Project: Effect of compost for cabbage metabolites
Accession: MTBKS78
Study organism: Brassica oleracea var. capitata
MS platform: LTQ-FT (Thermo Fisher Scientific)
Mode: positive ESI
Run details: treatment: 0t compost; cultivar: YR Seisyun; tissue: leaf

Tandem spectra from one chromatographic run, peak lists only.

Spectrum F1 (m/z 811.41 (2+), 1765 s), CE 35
LARGE: 679.82 680.52 722.75 736.70 737.52 788.16 1164.58 1165.58
SMALL: 665.81 666.55 723.47 727.81 789.08 793.32 794.17 801.70 995.60 1065.47 1066.52 1166.61 1221.56 1222.50

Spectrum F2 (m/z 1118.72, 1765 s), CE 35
LARGE: 485.56 501.41 524.48 665.11 666.06 894.44 938.30 956.03 1100.57

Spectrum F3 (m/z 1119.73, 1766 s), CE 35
LARGE: 413.50 651.23 669.50 683.24 699.56 722.58 724.32 736.42 739.31 841.41 867.08 890.90 895.92 958.06 1073.64 1102.75
SMALL: 910.99

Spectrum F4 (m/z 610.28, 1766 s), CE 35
LARGE: 195.17 365.25 368.23 397.30 398.27 436.09 448.21 449.24 577.29
SMALL: 236.16 366.27 369.22 434.18 578.35

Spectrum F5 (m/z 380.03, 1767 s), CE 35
LARGE: 311.93

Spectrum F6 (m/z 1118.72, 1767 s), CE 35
LARGE: 504.43 592.65 733.58 776.38 794.14 811.18 840.97 954.65 956.62 989.36 1068.71 1100.63

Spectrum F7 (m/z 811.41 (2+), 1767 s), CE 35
LARGE: 680.17 681.00 722.87 736.78 737.54 788.29 1164.60 1165.60
SMALL: 666.24 666.93 723.70 728.02 788.95 793.61 794.49 801.84 995.52 1065.50 1066.50 1166.61 1221.56 1222.57

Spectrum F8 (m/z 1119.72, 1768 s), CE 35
LARGE: 451.26 504.36 747.69 777.33 789.00 795.50 859.41 895.70 1013.94 1061.19 1064.97 1102.24
SMALL: 711.99 1027.56

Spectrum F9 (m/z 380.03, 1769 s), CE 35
LARGE: 311.90

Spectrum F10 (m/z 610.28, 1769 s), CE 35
LARGE: 195.14 365.25 368.18 397.28 398.27 436.15 448.18 449.22 577.25
SMALL: 174.18 236.22 366.19 578.35 592.27

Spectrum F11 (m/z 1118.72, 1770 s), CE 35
LARGE: 694.04 783.68 793.95 892.27 962.57 1099.97 1100.63
SMALL: 772.38 938.20 956.03

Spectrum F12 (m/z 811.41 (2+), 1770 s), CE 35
LARGE: 680.11 722.72 736.63 737.46 788.15 1164.61 1165.57
SMALL: 665.80 666.53 680.92 723.55 727.87 788.99 793.17 793.89 802.21 994.51 1065.47 1066.47 1166.63 1221.56 1222.56

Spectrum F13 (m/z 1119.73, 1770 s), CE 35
LARGE: 399.63 485.38 520.65 826.45 828.56 831.51 843.59 859.82 907.75 920.92 926.00 939.04 957.29 990.62 1061.84 1083.55

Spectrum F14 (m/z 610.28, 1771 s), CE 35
LARGE: 195.09 365.21 368.18 397.21 398.21 436.18 448.17 449.19 577.28 578.33
SMALL: 236.15 366.25 369.27 434.26 437.28 592.32

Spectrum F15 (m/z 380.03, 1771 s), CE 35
LARGE: 311.97

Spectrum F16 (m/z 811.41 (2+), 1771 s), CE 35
LARGE: 680.15 681.03 722.78 736.66 737.43 788.52 1164.53 1165.54
SMALL: 665.68 666.50 727.92 787.87 793.24 794.00 801.77 994.56 1065.46 1066.49 1166.57 1221.52 1222.55

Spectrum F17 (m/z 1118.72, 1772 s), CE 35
LARGE: 397.38 609.46 666.20 681.35 682.63 764.41 774.12 801.83 811.13 838.15 887.89 956.24 985.26 1002.22 1082.47 1084.23 1101.70
SMALL: 777.39

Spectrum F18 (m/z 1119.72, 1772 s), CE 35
LARGE: 485.38 568.51 610.28 768.41 822.78 877.19 905.73 957.13 968.88 1007.51 1039.52 1075.61 1101.66
SMALL: 809.86

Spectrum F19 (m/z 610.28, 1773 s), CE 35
LARGE: 195.08 365.22 368.15 397.24 398.22 436.20 448.19 449.22 577.27 578.27
SMALL: 236.21 366.30 592.29

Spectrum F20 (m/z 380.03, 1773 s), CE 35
LARGE: 311.96

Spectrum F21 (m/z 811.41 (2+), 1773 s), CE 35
LARGE: 666.08 679.83 680.50 722.69 736.62 737.46 788.12 1164.55 1165.56
SMALL: 723.41 728.04 788.97 793.54 801.71 994.40 995.54 1065.46 1066.53 1166.51 1221.53 1222.59

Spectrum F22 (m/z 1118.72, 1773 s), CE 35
LARGE: 543.10 675.56 681.50 838.02 849.31 887.30 902.54 909.25 956.22 1005.49 1006.31 1044.87 1064.24 1084.42 1090.43 1100.63
SMALL: 668.53 1101.48

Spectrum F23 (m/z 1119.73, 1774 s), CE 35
LARGE: 588.15 598.91 630.67 700.47 712.23 808.09 810.32 814.16 828.15 841.38 851.21 882.33 904.01 910.71 913.62 949.96 957.00 962.70 1057.85 1061.67 1099.72

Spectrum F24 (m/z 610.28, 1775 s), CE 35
LARGE: 195.12 365.19 368.18 397.23 398.22 436.24 448.20 449.29 577.27 578.27
SMALL: 174.09 236.24 366.20 592.21

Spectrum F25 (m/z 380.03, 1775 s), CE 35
LARGE: 311.91

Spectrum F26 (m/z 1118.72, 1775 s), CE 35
LARGE: 571.49 611.41 776.52 1004.30 1020.78 1053.95 1079.08 1100.17 1100.95

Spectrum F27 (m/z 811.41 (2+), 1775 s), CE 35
LARGE: 679.84 680.49 736.61 737.50 788.10 1164.47 1165.55
SMALL: 665.81 666.57 681.46 722.37 723.08 727.59 728.60 788.91 793.20 794.03 801.70 994.50 1065.53 1066.64 1166.52 1221.54 1222.58

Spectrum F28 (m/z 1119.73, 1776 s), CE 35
LARGE: 452.51 697.94 841.43 849.13 850.88 877.53 944.70 950.68 957.06 1065.13 1091.61 1096.65

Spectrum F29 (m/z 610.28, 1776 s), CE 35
LARGE: 195.22 365.25 368.16 397.28 398.29 436.09 448.24 449.23 577.29
SMALL: 224.15 236.20 366.28 434.19 437.20 578.38 592.36

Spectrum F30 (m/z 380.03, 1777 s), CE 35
LARGE: 311.97
SMALL: 311.37

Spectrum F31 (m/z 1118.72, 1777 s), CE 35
LARGE: 362.46 647.23 664.08 673.55 755.89 788.75 809.40 956.43 988.97 1060.70 1092.04

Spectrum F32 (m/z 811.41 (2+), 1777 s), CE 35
LARGE: 680.12 722.68 736.59 737.40 788.13 1164.48 1165.55
SMALL: 665.84 666.56 681.01 727.67 728.52 788.91 793.07 794.03 801.69 994.38 1065.59 1066.50 1166.52 1221.57 1222.59

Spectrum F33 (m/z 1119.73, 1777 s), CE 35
LARGE: 423.21 485.29 683.15 701.19 857.89 859.80 921.40 957.47 1101.86

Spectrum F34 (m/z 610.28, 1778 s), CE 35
LARGE: 195.12 365.29 368.23 397.24 398.27 436.16 448.23 449.26 577.32
SMALL: 236.21 366.23 434.19 578.29

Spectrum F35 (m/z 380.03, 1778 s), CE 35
LARGE: 311.92

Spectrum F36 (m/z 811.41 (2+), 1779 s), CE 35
LARGE: 666.63 680.12 681.04 722.82 736.66 737.47 788.18 1164.44 1165.47
SMALL: 308.17 665.80 727.69 788.96 793.72 994.49 995.62 1065.53 1066.49 1166.47 1221.56 1222.48

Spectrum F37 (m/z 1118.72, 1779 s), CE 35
LARGE: 676.15 719.53 726.32 794.48 795.74 891.60 908.31 960.16 989.42 1101.63
SMALL: 510.19

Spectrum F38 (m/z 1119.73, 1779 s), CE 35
LARGE: 596.30 728.01 749.46 792.18 810.54 874.18 938.79 957.26 1006.34 1062.89 1087.13
SMALL: 950.69

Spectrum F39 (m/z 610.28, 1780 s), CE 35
LARGE: 195.19 365.25 368.24 397.24 398.34 436.15 448.19 449.29 577.24
SMALL: 174.16 236.15 366.35 437.25 578.23 592.26

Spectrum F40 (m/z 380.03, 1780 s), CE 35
LARGE: 311.93
